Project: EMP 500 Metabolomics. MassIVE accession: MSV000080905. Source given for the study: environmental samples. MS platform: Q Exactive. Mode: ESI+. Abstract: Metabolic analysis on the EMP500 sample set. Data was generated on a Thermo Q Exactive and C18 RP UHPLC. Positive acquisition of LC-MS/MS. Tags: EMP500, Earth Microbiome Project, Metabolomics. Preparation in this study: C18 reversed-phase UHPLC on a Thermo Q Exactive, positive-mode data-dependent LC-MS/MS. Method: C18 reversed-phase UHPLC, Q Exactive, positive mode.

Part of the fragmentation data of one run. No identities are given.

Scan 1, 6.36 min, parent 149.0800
  '149.0824' '1000'
  '84.0445' '126'
  '68.0497' '124'
  '108.0555' '115'
  '121.0759' '67'
  '107.0602' '64'

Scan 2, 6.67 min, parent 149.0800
  '149.0822' '1000'
  '108.0555' '77'
  '68.0496' '62'
  '107.0599' '53'
  '84.0444' '53'
  '121.0759' '41'

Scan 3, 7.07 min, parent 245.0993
  '245.0993' '1000'
  '162.9070' '180'
  '69.0259' '36'

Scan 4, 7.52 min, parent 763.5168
  '101.0710' '1000'
  '59.0608' '383'
  '60.0448' '102'
  '102.0743' '20'

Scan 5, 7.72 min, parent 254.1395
  '254.1414' '1000'
  '87.0440' '739'
  '118.9714' '181'
  '219.1245' '63'
  '172.0864' '57'
